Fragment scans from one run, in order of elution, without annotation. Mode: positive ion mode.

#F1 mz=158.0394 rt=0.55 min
mz_values = [125.011, 117.004, 116.006, 107.001, 86.004, 80.026, 80.021, 79.022, 63.999, 61.012]
intensity_values = [3, 4, 31, 9, 5, 68, 24, 100, 6, 3]

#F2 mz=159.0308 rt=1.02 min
mz_values = [153.956, 146.961, 135.945, 128.951, 125.961, 118.002, 117.003, 116.006, 107.001, 90.948, 81.018, 79.022, 72.938, 65.994, 63.999, 61.012, 55.935]
intensity_values = [4, 7, 5, 10, 2, 4, 6, 11, 3, 3, 93, 100, 3, 3, 4, 2, 12]

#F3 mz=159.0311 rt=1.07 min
mz_values = [153.956, 146.962, 135.946, 128.951, 118.002, 117.004, 116.006, 107.998, 107.000, 90.949, 81.018, 79.022, 72.938, 65.995, 63.999, 55.935]
intensity_values = [4, 7, 6, 11, 5, 9, 14, 2, 5, 4, 93, 100, 5, 4, 4, 15]

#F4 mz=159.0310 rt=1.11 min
mz_values = [153.956, 146.962, 135.946, 128.951, 125.962, 125.011, 118.002, 117.004, 116.006, 107.951, 107.001, 90.948, 89.941, 88.969, 86.005, 81.018, 79.022, 72.938, 65.995, 63.999, 61.012, 55.935]
intensity_values = [6, 12, 8, 16, 4, 2, 5, 8, 17, 3, 4, 4, 2, 3, 3, 100, 99, 7, 4, 4, 3, 22]

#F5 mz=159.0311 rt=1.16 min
mz_values = [153.956, 146.961, 135.945, 128.951, 125.961, 118.002, 117.003, 116.006, 114.972, 107.998, 107.951, 107.001, 90.948, 89.941, 88.969, 86.004, 81.018, 79.022, 72.938, 65.994, 63.999, 61.011, 55.935]
intensity_values = [10, 17, 12, 22, 4, 4, 6, 21, 2, 3, 4, 4, 6, 2, 3, 3, 97, 100, 7, 4, 4, 3, 26]

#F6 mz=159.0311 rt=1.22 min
mz_values = [153.956, 146.962, 135.946, 128.951, 125.961, 125.011, 118.002, 117.960, 117.003, 116.006, 114.972, 107.951, 107.001, 90.948, 89.940, 88.969, 86.004, 81.018, 79.022, 73.946, 72.938, 65.995, 63.999, 61.012, 55.935]
intensity_values = [11, 19, 15, 28, 6, 3, 6, 2, 9, 25, 3, 4, 7, 8, 3, 5, 3, 95, 100, 2, 8, 4, 4, 4, 35]

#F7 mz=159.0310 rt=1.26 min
mz_values = [153.956, 146.961, 135.945, 128.951, 125.961, 125.010, 118.002, 117.003, 116.006, 114.972, 107.998, 107.951, 107.000, 90.948, 89.941, 88.969, 86.004, 81.018, 79.022, 73.946, 72.938, 65.995, 63.999, 63.007, 61.012, 55.935]
intensity_values = [13, 20, 13, 28, 5, 3, 9, 7, 27, 3, 3, 4, 9, 8, 4, 5, 4, 100, 99, 3, 9, 3, 3, 3, 3, 37]

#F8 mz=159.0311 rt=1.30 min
mz_values = [153.956, 146.962, 135.946, 128.951, 125.961, 125.011, 118.002, 117.003, 116.006, 114.972, 107.999, 107.951, 107.001, 90.948, 89.941, 88.969, 86.004, 81.018, 79.022, 76.999, 73.946, 72.938, 71.930, 65.994, 63.999, 61.012, 55.935]
intensity_values = [17, 29, 18, 41, 8, 4, 7, 7, 33, 4, 2, 8, 10, 11, 4, 6, 3, 94, 100, 2, 3, 14, 3, 4, 4, 4, 56]

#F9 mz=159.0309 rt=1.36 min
mz_values = [153.956, 146.961, 135.945, 128.951, 125.961, 125.011, 118.002, 117.960, 117.003, 116.006, 114.972, 107.998, 107.951, 107.000, 95.010, 90.948, 89.940, 88.969, 86.004, 81.018, 80.025, 79.022, 72.938, 65.994, 63.999, 61.012, 55.935]
intensity_values = [14, 22, 15, 33, 6, 5, 8, 3, 14, 42, 3, 3, 5, 11, 2, 10, 4, 7, 7, 100, 2, 99, 13, 3, 3, 3, 44]

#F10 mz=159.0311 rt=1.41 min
mz_values = [153.956, 146.962, 135.945, 128.951, 125.962, 125.011, 118.002, 117.960, 117.003, 116.006, 114.972, 107.951, 107.001, 95.010, 90.948, 89.941, 88.969, 86.004, 81.018, 79.022, 73.946, 72.938, 71.930, 70.959, 65.994, 63.999, 61.011, 55.935]
intensity_values = [16, 23, 19, 39, 6, 5, 6, 2, 10, 44, 2, 5, 10, 3, 10, 3, 6, 5, 87, 100, 4, 11, 2, 2, 3, 4, 4, 44]

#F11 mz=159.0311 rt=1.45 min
mz_values = [153.956, 146.962, 135.946, 128.951, 125.961, 125.011, 118.002, 117.960, 117.003, 116.006, 114.972, 113.964, 108.959, 107.998, 107.951, 107.000, 105.935, 90.948, 89.941, 88.969, 86.004, 81.018, 79.022, 76.999, 73.946, 72.938, 71.930, 65.994, 63.999, 61.012, 55.935]
intensity_values = [23, 38, 27, 57, 12, 4, 5, 3, 11, 46, 5, 3, 3, 3, 8, 14, 4, 16, 7, 8, 6, 97, 100, 3, 4, 18, 4, 4, 4, 3, 73]

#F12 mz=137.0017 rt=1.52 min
mz_values = [125.011, 120.002, 116.006, 108.996, 107.990, 107.000, 97.995, 95.009, 86.004, 79.022, 76.999, 56.966]
intensity_values = [9, 6, 100, 4, 3, 34, 3, 16, 52, 3, 15, 3]

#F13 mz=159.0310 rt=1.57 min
mz_values = [153.956, 146.961, 135.945, 128.951, 125.961, 125.011, 118.002, 117.960, 117.935, 117.003, 116.006, 114.972, 113.964, 108.959, 107.998, 107.951, 107.000, 105.935, 90.948, 89.941, 88.969, 86.004, 81.018, 79.022, 73.946, 72.938, 71.930, 65.994, 63.999, 61.011, 55.935]
intensity_values = [33, 52, 36, 80, 14, 5, 7, 3, 4, 12, 50, 7, 5, 4, 4, 13, 12, 5, 27, 10, 11, 7, 94, 100, 7, 28, 4, 4, 4, 5, 100]

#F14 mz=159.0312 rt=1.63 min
mz_values = [153.956, 146.962, 135.946, 128.951, 125.961, 125.011, 118.003, 117.960, 117.935, 117.003, 116.986, 116.006, 114.972, 113.964, 108.959, 107.998, 107.951, 107.000, 105.935, 98.976, 95.009, 90.948, 89.941, 88.969, 86.004, 81.018, 79.022, 76.999, 73.946, 72.938, 71.930, 65.994, 63.999, 55.935]
intensity_values = [30, 50, 35, 72, 13, 9, 6, 4, 4, 8, 4, 67, 7, 5, 3, 2, 12, 21, 5, 6, 3, 22, 8, 13, 5, 88, 100, 3, 7, 25, 4, 4, 3, 100]

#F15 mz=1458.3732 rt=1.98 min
mz_values = [721.178, 559.124, 433.094, 423.072, 407.113, 405.099, 378.900, 297.040, 271.060, 269.044, 241.050, 231.066, 163.039, 153.019]
intensity_values = [11, 99, 7, 20, 6, 3, 2, 31, 28, 20, 4, 8, 3, 100]

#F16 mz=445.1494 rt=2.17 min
mz_values = [378.915, 369.096, 351.086, 333.076, 323.091, 323.056, 309.040, 308.067, 305.082, 297.039, 67.055]
intensity_values = [2, 11, 100, 20, 10, 2, 13, 10, 5, 13, 4]

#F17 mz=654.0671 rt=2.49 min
mz_values = [631.052, 613.039, 595.029, 521.021, 495.000, 477.996, 476.991, 467.007, 448.995, 368.970, 342.991, 302.995, 299.002, 133.841, 72.049, 70.021, 63.042]
intensity_values = [59, 85, 13, 11, 100, 29, 74, 15, 24, 13, 14, 13, 14, 8, 6, 5, 7]

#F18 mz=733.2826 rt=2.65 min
mz_values = [733.284, 715.264, 701.257, 561.175, 547.163, 533.142, 521.232, 393.059, 325.362, 234.130, 224.091, 146.832, 141.143, 86.961]
intensity_values = [100, 7, 22, 5, 4, 15, 3, 8, 4, 4, 3, 3, 4, 3]

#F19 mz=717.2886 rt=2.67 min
mz_values = [717.289, 685.262, 565.165, 549.171, 545.181, 533.142, 441.133, 393.059, 378.931, 378.888, 243.851, 50.980]
intensity_values = [100, 18, 5, 15, 7, 4, 4, 16, 9, 15, 4, 2]

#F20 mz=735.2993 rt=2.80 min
mz_values = [735.297, 717.284, 703.267, 699.278, 575.185, 567.183, 565.169, 549.176, 531.166, 333.969, 271.056, 212.005, 209.236, 193.226, 160.914, 91.979, 84.913, 83.007]
intensity_values = [100, 15, 3, 3, 2, 10, 2, 3, 4, 2, 2, 2, 2, 2, 1, 2, 1, 1]

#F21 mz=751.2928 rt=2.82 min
mz_values = [751.294, 733.274, 719.265, 591.182, 412.768, 380.410, 378.962, 378.919, 378.878, 378.810, 183.101, 153.018]
intensity_values = [100, 13, 5, 6, 3, 3, 5, 12, 7, 4, 4, 4]

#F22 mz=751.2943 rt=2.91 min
mz_values = [751.294, 733.282, 715.277, 591.185, 573.178, 562.180, 561.175, 528.174, 519.129, 378.939, 378.896, 214.748, 66.033, 63.890]
intensity_values = [100, 11, 3, 10, 3, 3, 15, 2, 3, 3, 5, 2, 2, 2]

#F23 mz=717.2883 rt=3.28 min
mz_values = [717.287, 699.274, 685.261, 681.266, 675.493, 641.236, 601.206, 578.173, 565.168, 557.181, 550.179, 549.173, 547.158, 546.185, 545.179, 532.175, 531.166, 513.153, 504.189, 479.133, 473.122, 441.128, 408.152, 407.076, 405.061, 393.060, 389.064, 371.052, 322.009, 319.024, 285.688, 177.089, 91.980]
intensity_values = [100, 12, 4, 4, 1, 3, 2, 2, 2, 4, 4, 5, 3, 14, 11, 2, 4, 2, 1, 1, 2, 2, 1, 1, 1, 5, 2, 1, 1, 1, 1, 3, 1]

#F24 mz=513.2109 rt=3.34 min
mz_values = [513.209, 479.205, 477.189, 461.195, 451.210, 433.200, 415.192, 409.165, 391.153, 373.143, 365.139, 355.152, 339.087, 337.142, 337.106, 323.127, 313.107, 309.111, 297.111, 295.096, 283.097, 255.100, 241.122, 241.085, 241.049, 219.064, 213.127, 213.091, 199.075, 171.080, 143.085, 135.045, 109.065, 97.065, 81.070, 69.071]
intensity_values = [15, 52, 6, 100, 58, 58, 7, 4, 10, 3, 4, 11, 3, 48, 4, 10, 7, 3, 4, 26, 11, 3, 13, 7, 13, 17, 4, 7, 14, 3, 3, 5, 9, 11, 4, 8]

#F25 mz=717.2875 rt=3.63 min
mz_values = [717.287, 699.278, 685.258, 641.241, 638.736, 630.245, 629.235, 578.177, 575.188, 557.176, 550.183, 549.173, 546.184, 545.178, 541.189, 533.149, 531.163, 517.150, 513.153, 487.134, 477.121, 473.121, 461.123, 405.059, 389.062, 379.079, 378.846, 378.070, 377.063, 371.054, 318.015, 172.132, 134.177, 62.999, 50.942]
intensity_values = [100, 16, 11, 4, 1, 1, 2, 1, 2, 2, 2, 8, 8, 11, 1, 2, 8, 2, 1, 1, 1, 2, 2, 2, 4, 1, 1, 1, 6, 2, 2, 1, 1, 1, 1]

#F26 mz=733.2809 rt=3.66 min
mz_values = [733.283, 715.272, 701.251, 697.271, 683.246, 657.232, 645.226, 629.201, 575.192, 573.174, 563.186, 562.173, 561.171, 557.180, 555.163, 548.166, 547.159, 546.187, 545.180, 529.144, 516.142, 515.132, 489.119, 487.138, 477.118, 469.129, 435.140, 393.059, 389.063, 387.050, 377.064, 319.022, 137.886, 110.026, 91.973, 61.909]
intensity_values = [100, 29, 9, 5, 9, 5, 2, 2, 2, 6, 2, 2, 12, 11, 2, 8, 9, 6, 14, 4, 3, 7, 2, 5, 2, 2, 1, 2, 11, 1, 5, 5, 1, 1, 2, 1]

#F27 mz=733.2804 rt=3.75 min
mz_values = [733.281, 715.271, 701.261, 697.253, 683.244, 657.221, 645.228, 631.214, 613.212, 581.172, 578.174, 573.171, 563.185, 561.167, 555.162, 547.158, 546.185, 545.178, 517.183, 501.116, 487.136, 473.188, 469.124, 461.123, 435.143, 419.147, 406.065, 389.063, 388.056, 387.048, 378.857, 378.070, 377.063, 335.016, 334.007, 305.005]
intensity_values = [100, 11, 7, 2, 2, 1, 6, 2, 2, 1, 2, 11, 2, 2, 11, 5, 7, 38, 6, 2, 5, 2, 2, 1, 1, 2, 6, 2, 4, 2, 1, 2, 13, 1, 2, 2]

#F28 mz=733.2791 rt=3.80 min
mz_values = [733.282, 715.265, 701.253, 657.231, 645.229, 639.221, 631.216, 625.207, 613.206, 594.175, 578.175, 575.191, 573.173, 563.184, 562.180, 561.173, 557.177, 547.159, 546.189, 545.176, 503.130, 487.137, 485.121, 477.117, 435.142, 393.058, 390.070, 389.063, 377.062, 336.024, 317.005, 305.004, 185.202, 107.884, 73.969, 54.899]
intensity_values = [100, 15, 9, 2, 10, 3, 2, 3, 3, 2, 2, 2, 3, 2, 2, 18, 6, 2, 12, 12, 5, 2, 7, 3, 2, 2, 1, 3, 2, 2, 2, 2, 1, 1, 1, 1]

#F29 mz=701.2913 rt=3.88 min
mz_values = [701.290, 683.279, 669.259, 625.238, 613.235, 596.237, 549.171, 545.172, 544.215, 541.178, 534.183, 533.175, 531.159, 530.188, 529.178, 517.146, 516.175, 515.167, 505.262, 479.129, 477.113, 461.119, 394.066, 379.079, 378.068, 377.063, 360.059, 319.018, 307.019, 267.100, 211.961, 177.089, 159.965, 130.940, 125.096, 91.979]
intensity_values = [100, 16, 6, 1, 1, 1, 7, 1, 1, 1, 4, 11, 5, 5, 5, 1, 3, 8, 1, 1, 1, 1, 1, 2, 5, 3, 1, 1, 1, 1, 1, 1, 1, 1, 1, 1]

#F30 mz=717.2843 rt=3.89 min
mz_values = [717.286, 699.277, 685.263, 667.250, 641.235, 629.237, 613.206, 609.222, 601.212, 557.179, 550.179, 549.174, 547.158, 545.177, 541.181, 533.147, 532.172, 531.162, 507.123, 489.117, 487.137, 477.121, 473.121, 461.122, 405.058, 389.064, 377.065, 375.049, 317.005, 229.122, 196.023, 165.089, 125.096, 91.979, 82.944]
intensity_values = [100, 25, 18, 2, 9, 7, 5, 2, 1, 5, 6, 9, 7, 6, 2, 5, 5, 12, 1, 2, 2, 2, 5, 1, 1, 1, 4, 1, 2, 1, 1, 2, 2, 2, 1]

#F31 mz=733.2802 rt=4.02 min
mz_values = [733.283, 715.259, 701.254, 683.240, 645.229, 631.214, 613.202, 601.245, 585.207, 578.174, 569.220, 563.187, 561.169, 557.175, 547.163, 546.185, 545.178, 529.147, 517.184, 503.130, 501.114, 487.133, 485.119, 477.115, 473.195, 457.125, 445.085, 419.147, 392.158, 389.064, 377.061, 336.023, 319.023, 317.006, 305.005, 269.116]
intensity_values = [100, 16, 4, 4, 13, 5, 12, 4, 5, 3, 9, 4, 3, 6, 3, 13, 88, 4, 14, 6, 9, 19, 13, 3, 5, 14, 9, 5, 4, 14, 39, 4, 11, 5, 6, 4]

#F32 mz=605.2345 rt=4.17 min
mz_values = [587.243, 523.195, 505.186, 495.199, 477.189, 459.179, 441.169, 387.122, 359.128, 255.101, 253.086, 249.075, 245.116, 237.091, 231.064, 229.122, 227.105, 223.096, 213.090, 213.055, 211.111, 209.096, 205.085, 199.075, 195.028, 189.018, 185.096, 185.059, 177.018, 155.033, 151.038, 109.028, 95.050]
intensity_values = [3, 100, 4, 11, 12, 7, 6, 4, 3, 14, 2, 10, 2, 11, 8, 23, 9, 11, 17, 7, 6, 5, 3, 4, 4, 3, 3, 3, 3, 2, 5, 3, 9]

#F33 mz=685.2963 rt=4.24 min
mz_values = [685.298, 668.309, 667.281, 534.191, 533.179, 529.181, 525.192, 517.185, 515.168, 497.158, 496.207, 444.119, 426.109, 378.899, 378.860, 378.070, 377.063, 373.068, 361.070, 360.061, 359.053, 307.020, 306.013, 255.102, 125.097, 107.086]
intensity_values = [100, 1, 5, 2, 33, 1, 3, 1, 11, 1, 2, 1, 1, 1, 1, 1, 1, 3, 1, 5, 2, 1, 5, 1, 1, 1]

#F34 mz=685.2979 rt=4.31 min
mz_values = [685.298, 667.285, 623.047, 613.244, 534.186, 533.178, 529.183, 517.181, 516.181, 515.168, 499.173, 497.158, 462.132, 445.129, 444.117, 429.135, 426.108, 379.079, 378.856, 378.070, 377.063, 373.068, 360.061, 359.052, 307.023, 306.015, 109.868, 59.932]
intensity_values = [100, 5, 1, 1, 2, 30, 1, 3, 1, 15, 1, 3, 1, 1, 1, 1, 1, 1, 1, 1, 1, 1, 3, 3, 1, 4, 1, 1]

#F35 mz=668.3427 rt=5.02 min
mz_values = [651.318, 617.312, 575.261, 516.171, 495.201, 477.191, 459.181, 423.141, 405.134, 387.122, 378.878, 273.112, 255.102, 249.076, 247.134, 245.117, 237.091, 233.081, 231.065, 229.123, 227.107, 223.096, 213.091, 211.112, 209.096, 205.086, 201.127, 199.111, 195.030, 191.071, 173.060, 151.039, 107.086, 93.070]
intensity_values = [2, 25, 5, 2, 100, 21, 7, 2, 10, 6, 2, 22, 15, 6, 2, 15, 8, 2, 9, 16, 13, 8, 6, 2, 2, 6, 10, 2, 4, 2, 4, 7, 5, 4]

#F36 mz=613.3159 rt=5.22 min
mz_values = [613.318, 585.319, 557.252, 491.207, 489.189, 463.211, 445.200, 427.190, 407.152, 389.139, 371.128, 367.081, 361.144, 347.091, 343.133, 297.111, 257.118, 251.091, 239.107, 233.080, 229.123, 215.070, 213.127, 211.112, 207.101, 195.029, 177.018, 175.075, 151.039, 135.117, 109.102, 109.029, 93.070, 91.980]
intensity_values = [6, 6, 2, 100, 6, 39, 8, 5, 12, 9, 14, 6, 4, 2, 5, 4, 5, 2, 3, 7, 6, 2, 4, 8, 11, 12, 5, 2, 9, 5, 3, 5, 2, 2]

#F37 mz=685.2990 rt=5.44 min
mz_values = [685.297, 656.955, 598.250, 586.587, 517.184, 516.170, 514.194, 501.292, 445.129, 378.069, 226.071, 217.041, 56.969]
intensity_values = [100, 4, 16, 4, 15, 5, 15, 4, 4, 5, 4, 4, 3]

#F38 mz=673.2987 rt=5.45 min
mz_values = [673.296, 655.283, 641.271, 637.284, 629.303, 569.216, 517.181, 499.173, 445.124, 433.125, 378.979, 378.936, 378.893, 206.167, 88.996, 88.067, 74.066]
intensity_values = [100, 16, 40, 2, 2, 8, 7, 11, 14, 4, 3, 7, 4, 2, 2, 2, 2]

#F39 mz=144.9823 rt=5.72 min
mz_values = [144.982, 121.966, 117.139, 103.956, 100.113, 100.076, 86.097, 72.045, 62.930]
intensity_values = [4, 100, 2, 5, 4, 34, 4, 5, 23]

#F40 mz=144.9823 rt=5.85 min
mz_values = [144.982, 121.966, 117.139, 103.956, 100.113, 100.076, 86.097, 72.045, 62.930]
intensity_values = [4, 100, 2, 5, 3, 30, 3, 4, 21]

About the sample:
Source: Garcinia hanburyi
MS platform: Q Exactive
Extract: ethyl acetate (100%)
Method: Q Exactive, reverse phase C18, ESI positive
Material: leaves
Project: sdiv ecometabolomics toydataset
